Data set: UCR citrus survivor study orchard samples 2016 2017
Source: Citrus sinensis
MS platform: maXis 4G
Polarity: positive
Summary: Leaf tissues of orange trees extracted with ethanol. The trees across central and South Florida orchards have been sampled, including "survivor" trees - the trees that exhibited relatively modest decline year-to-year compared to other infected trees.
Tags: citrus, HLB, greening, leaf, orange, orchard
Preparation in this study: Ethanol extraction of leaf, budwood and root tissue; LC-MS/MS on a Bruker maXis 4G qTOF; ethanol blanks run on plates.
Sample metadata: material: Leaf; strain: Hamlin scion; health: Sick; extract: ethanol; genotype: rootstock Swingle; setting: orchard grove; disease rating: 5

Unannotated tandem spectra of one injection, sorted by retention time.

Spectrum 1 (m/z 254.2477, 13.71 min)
Product m/z,int
83.0835,17
86.0979,9
118.9689,11
184.8892,8
188.9735,6
212.2384,17
213.2350,10
237.1781,5
254.2504,100

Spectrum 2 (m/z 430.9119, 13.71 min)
Product m/z,int
80.9449,11
90.9773,47
107.9655,12
135.1146,6
158.9660,49
165.0897,11
182.8945,10
226.9181,12
226.9528,100
227.9535,7
236.8899,7
242.8577,8
250.8826,7
252.8718,9
263.0059,7
275.1594,10
294.9317,6
304.9804,8
360.2385,7
428.2272,11
429.1458,8
429.3703,10

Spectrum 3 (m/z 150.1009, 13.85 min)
Product m/z,int
80.9230,6
80.9456,12
82.9395,9
104.9562,6
105.0308,9
110.0809,7
122.0757,9
133.0749,8
134.0712,8
150.0997,100

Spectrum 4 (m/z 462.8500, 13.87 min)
Product m/z,int
80.9476,5
82.9463,7
90.9762,34
154.9960,5
156.0109,6
158.9627,26
159.0074,6
200.8632,8
217.9904,7
226.9519,100
260.9821,5
261.9170,6
268.8400,5
277.9435,6
295.0729,5
317.0043,7
321.0869,5
352.7984,11
374.8291,7
380.7830,5
401.0592,6
417.0720,7

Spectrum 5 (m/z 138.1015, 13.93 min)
Product m/z,int
97.0762,13
138.1022,100

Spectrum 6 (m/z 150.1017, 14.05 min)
Product m/z,int
80.9462,100
109.0686,13
124.0913,16
136.0999,13

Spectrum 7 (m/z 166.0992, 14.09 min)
Product m/z,int
80.9485,6
83.0363,7
83.0583,24
97.0938,6
107.0604,7
107.9711,7
121.0612,7
123.0939,9
124.0861,36
148.0625,4
149.0826,7
166.0998,100

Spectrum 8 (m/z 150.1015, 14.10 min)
Product m/z,int
77.0366,10
80.9466,47
82.9448,17
133.0786,14
134.0604,7
136.1000,8
150.1005,100

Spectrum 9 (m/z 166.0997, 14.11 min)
Product m/z,int
82.9432,11
109.0645,14
115.9643,10
124.0352,14
124.0861,100
125.0538,10
125.0826,52
126.0694,24
138.0767,12
148.0888,26
149.0811,10
166.0988,80

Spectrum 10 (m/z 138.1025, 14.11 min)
Product m/z,int
80.9450,5
97.0606,6
116.9697,7
119.0616,9
122.0837,7
135.0508,5
138.0996,100

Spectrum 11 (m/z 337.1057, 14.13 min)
Product m/z,int
82.9406,12
115.9643,6
132.9949,7
158.9656,7
163.1483,6
168.0804,7
184.8849,8
199.0184,5
202.0935,5
226.9343,7
250.9090,7
254.1593,4
268.9551,6
274.9684,6
279.0460,6
285.0880,10
291.8493,6
292.1503,4
308.1977,6
335.1480,4
335.1737,17
337.1022,100

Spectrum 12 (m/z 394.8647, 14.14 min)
Product m/z,int
80.9443,9
90.9757,100
120.9863,7
158.9636,97
160.9683,12
168.0359,9
184.8917,9
208.9080,8
226.9093,7
226.9514,80
241.9005,10
251.9034,8
265.9059,8
272.1357,8
278.0768,7
300.9954,14
324.9673,9
337.0949,11
374.9707,8
392.9546,8
393.2073,19
393.2379,9

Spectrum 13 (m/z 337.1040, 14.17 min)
Product m/z,int
80.9465,16
90.9764,5
148.0904,8
170.9632,8
180.9607,11
191.9079,6
196.8227,8
198.1912,16
226.9485,13
250.1722,7
252.8840,6
267.1534,6
270.9846,7
276.2244,6
296.3350,15
335.1973,5
337.1050,100

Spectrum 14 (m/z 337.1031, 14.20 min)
Product m/z,int
97.0997,9
123.9366,9
132.9780,6
137.0828,12
184.8878,7
185.8879,11
190.9032,5
195.0715,9
240.0840,10
269.9635,11
335.1329,6
335.1921,11
337.1071,100

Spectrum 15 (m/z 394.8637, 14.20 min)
Product m/z,int
90.9755,100
120.9852,11
123.9227,9
144.9398,11
158.9334,9
158.9615,35
170.0347,8
170.0712,9
190.8944,17
190.9215,9
226.9522,65
234.0864,11
240.9638,12
248.8468,9
250.1509,10
251.1291,12
253.0615,9
253.2180,9
289.0402,7
353.8928,7
393.2112,30
393.2885,9

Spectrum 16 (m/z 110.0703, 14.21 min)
Product m/z,int
88.0032,16
97.0093,13
98.0035,4
100.0130,7
106.0108,20
107.0149,7
110.0693,100

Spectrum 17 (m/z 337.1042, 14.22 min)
Product m/z,int
82.9476,5
97.1013,6
154.0429,6
165.0680,4
165.9238,7
184.8889,4
190.9057,15
206.8698,6
214.1109,6
293.1835,5
335.1841,5
335.2086,4
337.1014,100

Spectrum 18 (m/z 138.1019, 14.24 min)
Product m/z,int
137.0761,18
137.1069,69
138.0824,15
138.1032,100

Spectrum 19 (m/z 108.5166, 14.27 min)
Product m/z,int
80.9400,100

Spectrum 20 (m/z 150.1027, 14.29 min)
Product m/z,int
80.9461,31
91.0499,8
108.0721,14
109.0660,8
120.0700,15
132.0672,9
133.0742,9
136.0493,7
150.1042,100

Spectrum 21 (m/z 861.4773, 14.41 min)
Product m/z,int
198.9665,2
226.9612,1
258.8315,1
270.9803,3
288.9946,3
301.2026,2
302.2172,1
329.0283,8
420.8854,1
430.8087,2
557.8779,1
583.2538,9
584.2540,2
598.8867,1
605.2372,13
606.2304,4
639.4930,3
748.6312,1
777.6735,2
835.0944,1
859.6102,1
861.4750,100

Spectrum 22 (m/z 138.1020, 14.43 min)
Product m/z,int
99.0545,4
116.9659,7
122.0980,6
138.1009,100

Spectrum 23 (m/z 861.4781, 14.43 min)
Product m/z,int
80.9456,1
226.9619,2
270.9859,4
301.2103,2
302.2155,2
323.1973,3
329.0287,9
335.2726,1
357.2480,2
583.2051,4
583.2526,17
584.2421,4
584.2795,3
605.1765,2
605.2365,17
606.2397,4
607.2471,4
694.8223,2
726.0291,2
859.4412,2
859.9603,2
861.4804,100

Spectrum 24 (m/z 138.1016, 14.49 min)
Product m/z,int
122.0330,4
136.1343,8
138.1005,100

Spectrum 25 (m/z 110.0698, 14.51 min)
Product m/z,int
97.0113,9
100.0109,4
106.0165,6
110.0708,100

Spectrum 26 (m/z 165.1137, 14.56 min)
Product m/z,int
80.9479,9
106.0665,8
107.0575,10
118.9688,9
123.0930,21
124.0857,26
125.0571,6
125.0896,22
142.9915,5
147.0903,18
148.0878,7
165.1163,100

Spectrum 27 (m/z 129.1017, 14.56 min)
Product m/z,int
86.0788,6
86.0996,4
87.0648,6
87.0903,14
88.0763,8
117.9581,7
118.9653,6
129.0999,100

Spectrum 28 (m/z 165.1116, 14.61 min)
Product m/z,int
107.0607,10
124.0873,24
125.0748,14
148.0847,9
149.0778,13
165.1119,100

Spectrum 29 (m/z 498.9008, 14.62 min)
Product m/z,int
89.0630,6
90.9783,9
158.9623,26
184.8903,6
186.1685,5
188.0977,10
216.9111,7
226.9513,100
240.9059,5
294.9452,25
296.8705,6
362.8656,4
362.9317,42
388.8593,17
421.8469,5
422.7755,5
430.9175,5
445.4343,6
452.8607,10
455.8741,5
477.1006,6
495.8268,6

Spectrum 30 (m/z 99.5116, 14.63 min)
Product m/z,int
74.9398,4
78.9992,11
80.9924,4
88.0024,37
88.9924,7
97.0093,100
98.0038,8

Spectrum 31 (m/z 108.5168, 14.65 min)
Product m/z,int
77.9978,13
87.0038,11
88.0032,9
89.0047,9
95.9755,3
95.9966,5
96.0108,20
97.0064,17
98.0136,100
98.0882,5
99.9681,5
101.0181,4
106.0154,20
106.0334,4

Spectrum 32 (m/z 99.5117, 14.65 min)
Product m/z,int
74.9367,3
78.9985,6
88.0032,32
88.0235,3
96.0074,4
97.0095,100
98.0071,7

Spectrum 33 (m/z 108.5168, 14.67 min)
Product m/z,int
78.9967,9
86.0066,8
87.0040,79
88.0065,16
95.0309,16
96.0087,75
97.0259,8
98.0143,100
98.9503,4
105.0136,38
106.0077,8
107.0027,7

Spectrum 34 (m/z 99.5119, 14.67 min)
Product m/z,int
77.9987,3
78.9970,11
79.0195,4
87.0037,10
88.0034,23
88.0211,4
88.0669,5
89.0009,5
96.0075,29
97.0091,100
98.0026,7

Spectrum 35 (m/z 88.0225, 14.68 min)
Product m/z,int
86.0086,100

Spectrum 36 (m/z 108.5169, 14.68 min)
Product m/z,int
77.9972,6
86.0061,11
87.0038,100
91.9984,5
95.0050,4
95.0314,5
95.9660,5
96.0091,81
97.0095,5
98.0135,38
99.9471,8
104.0362,6
105.0144,8
106.0143,13

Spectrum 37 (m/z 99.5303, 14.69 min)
Product m/z,int
75.0318,5
78.9943,5
86.8963,4
87.0057,17
88.0039,59
88.9925,5
90.9428,5
92.9492,4
96.0078,16
97.0095,100
97.0275,23
98.0080,7

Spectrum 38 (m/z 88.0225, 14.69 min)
Product m/z,int
81.0142,100
86.1058,78

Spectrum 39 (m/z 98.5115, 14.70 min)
Product m/z,int
77.9971,12
87.0044,80
88.0023,10
90.9465,8
95.0120,5
95.0388,4
95.1103,3
96.0099,100
97.0080,28

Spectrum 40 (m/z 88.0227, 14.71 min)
Product m/z,int
85.9342,100
86.0062,90

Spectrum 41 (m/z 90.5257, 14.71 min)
Product m/z,int
77.9972,7
78.0673,3
79.0171,27
86.9422,4
87.0040,100
88.0032,18
88.0226,64
89.0020,4

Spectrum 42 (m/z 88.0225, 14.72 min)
Product m/z,int
77.9973,100
86.0036,71

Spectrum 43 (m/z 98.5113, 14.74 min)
Product m/z,int
86.0061,4
87.0032,100
88.0029,4
90.9479,3
95.0108,10
96.0087,85
97.0100,6

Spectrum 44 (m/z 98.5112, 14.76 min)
Product m/z,int
77.9978,10
86.0047,3
87.0039,92
90.9464,7
96.0086,100

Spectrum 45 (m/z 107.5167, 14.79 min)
Product m/z,int
83.0194,19
86.0052,100
87.0022,16
95.0111,86
96.0125,27
97.0271,14
97.9510,10
98.0133,17

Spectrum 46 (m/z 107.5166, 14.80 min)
Product m/z,int
86.0061,100
87.0044,22
95.0117,70
95.0305,19
96.0091,38
104.0167,39
104.0392,29

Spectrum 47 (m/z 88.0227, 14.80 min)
Product m/z,int
77.9983,94
86.0055,100
86.0696,14
88.0214,16

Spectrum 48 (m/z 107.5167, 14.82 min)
Product m/z,int
74.9984,12
86.0060,83
87.0037,27
90.9495,8
95.0120,100
96.0092,10
97.0065,8
98.0165,16
104.0162,8

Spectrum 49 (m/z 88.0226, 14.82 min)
Product m/z,int
75.9405,9
77.9973,100
86.0045,45

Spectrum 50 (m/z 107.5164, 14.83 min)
Product m/z,int
78.9921,6
86.0061,100
87.0000,4
93.0218,12
95.0112,78
96.0067,9
97.0056,10
97.9482,6
98.0109,14
103.9385,6
105.9986,9

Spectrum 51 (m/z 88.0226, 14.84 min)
Product m/z,int
77.9969,34
85.9848,15
86.0058,100

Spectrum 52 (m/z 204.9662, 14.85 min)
Product m/z,int
108.9530,22
119.9525,25
123.9448,31
141.9804,21
160.0178,33
161.0304,28
163.9419,40
172.0264,60
175.9768,23
176.0136,39
178.0546,25
178.9487,50
181.9518,27
181.9826,29
185.0535,29
186.9491,30
188.0676,25
191.0513,29
192.0351,73
193.0297,29
198.9469,28
204.9656,100

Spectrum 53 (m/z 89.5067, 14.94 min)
Product m/z,int
77.9983,5
86.0059,5
87.0036,100

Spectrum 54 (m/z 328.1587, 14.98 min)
Product m/z,int
145.0703,15
192.9033,16
198.8638,17
227.8764,26
238.0512,18
245.8979,38
255.8846,16
261.9030,15
263.9053,100
264.8745,20
264.9233,24
265.8863,19
270.0826,15
271.0921,16
271.1128,16
272.1005,16
281.8586,15
281.9218,27
282.8852,45
287.8836,16
304.9021,21
311.1253,21

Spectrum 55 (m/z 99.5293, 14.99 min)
Product m/z,int
77.9986,6
87.0034,100
88.0222,5
90.9477,12
96.0085,50
97.0116,5

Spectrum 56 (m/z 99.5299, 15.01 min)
Product m/z,int
77.9985,10
86.0072,9
87.0038,100
88.0044,5
88.0224,4
90.9478,14
95.0145,5
96.0095,49

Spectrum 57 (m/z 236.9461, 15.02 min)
Product m/z,int
128.9494,7
148.9194,10
149.9502,9
160.9022,9
166.9224,8
167.9142,11
168.9239,20
169.9337,18
178.9241,15
186.9351,12
194.9100,9
195.9135,10
199.0643,8
201.9232,14
203.9359,8
204.9472,23
211.9287,17
213.8772,8
213.9219,100
215.9168,12
227.9239,12
231.9318,32
